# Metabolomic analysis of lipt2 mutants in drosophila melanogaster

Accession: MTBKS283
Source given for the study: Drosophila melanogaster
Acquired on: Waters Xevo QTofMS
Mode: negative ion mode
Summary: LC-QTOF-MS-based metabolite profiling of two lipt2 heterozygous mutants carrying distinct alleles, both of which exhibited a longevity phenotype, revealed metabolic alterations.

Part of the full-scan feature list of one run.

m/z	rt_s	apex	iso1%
220.997	450	3.8e0	-
240.966	451	1.2e1	-
158.992	453	9.1e0	-
143.024	453	7.1e0	-
142.021	454	1.5e1	-
244.964	454	6.4e0	-
128.008	455	4.1e0	-
105.019	456	4.7e0	-
70.943	458	3.0e0	-
157.994	458	6.9e0	-
240.965	462	1.4e1	-
83.050	462	2.0e0	-
60.017	462	8.1e0	-
218.008	464	1.2e1	-
116.970	464	6.1e0	-
87.045	464	6.1e0	-
219.006	464	4.3e0	-
188.971	465	1.3e1	-
192.961	466	5.1e0	-
91.004	468	4.1e0	-
284.991	469	5.1e0	-
61.017	469	3.0e0	-
89.025	472	9.1e0	-
218.002	473	1.2e1	-
240.965	473	1.1e1	-
112.089	473	2.0e0	-
174.957	474	4.1e0	-
228.160	475	5.1e0	-
201.025	476	7.1e0	-
125.041	476	4.1e0	-
168.839	476	2.0e0	-
299.008	476	8.1e0	-
244.972	478	6.1e0	-
105.022	479	4.1e0	-
256.128	479	2.0e0	-
104.957	479	2.0e0	-
128.006	479	7.1e0	-
60.019	480	9.1e0	-
272.126	481	6.1e0	-
89.023	481	6.1e0	-
87.047	483	3.0e0	-
239.080	483	3.0e0	-
91.004	484	7.1e0	-
238.993	484	3.0e0	-
169.054	485	5.1e0	-
102.959	486	4.1e0	-
158.993	487	9.1e0	-
105.017	487	5.1e0	-
218.008	488	1.3e1	-
201.027	488	7.1e0	-
172.095	490	5.1e0	-
580.019	490	5.1e0	-
142.016	491	1.2e1	-
89.023	491	9.1e0	-
209.008	493	3.0e0	-
284.999	495	5.1e0	-
188.972	496	1.4e1	-
172.098	496	7.1e0	-
87.048	497	3.0e0	-
114.051	497	3.0e0	-
61.020	497	3.0e0	-
128.955	497	7.1e0	-
142.018	501	1.3e1	-
128.963	501	1.0e1	-
99.049	502	2.0e0	-
132.940	502	2.0e0	-
121.033	503	4.1e0	-
218.134	503	3.0e0	-
104.957	504	3.0e0	-
96.043	505	2.0e0	-
504.933	506	8.1e0	-
87.045	506	4.1e0	-
506.966	507	1.2e1	-
284.994	507	6.1e0	-
116.973	507	5.1e0	-
102.959	507	4.1e0	-
142.022	508	1.1e1	-
60.017	509	8.7e0	-
543.966	509	1.0e1	-
72.946	510	3.0e0	-
244.149	511	6.1e0	-
128.006	512	3.0e0	-
505.988	513	1.0e1	-
105.024	514	3.0e0	-
89.024	516	7.1e0	-
240.969	516	1.3e1	-
128.958	517	9.1e0	-
192.958	517	3.0e0	-
155.070	518	1.3e1	-
191.025	518	3.0e0	-
91.007	518	6.1e0	-
87.044	519	5.1e0	-
240.972	520	1.2e1	-
99.042	520	4.1e0	-
182.964	520	4.1e0	-
129.093	521	3.3e0	-
72.949	522	3.0e0	-
158.988	525	1.0e1	-
299.002	526	1.0e1	-
60.020	526	7.0e0	-
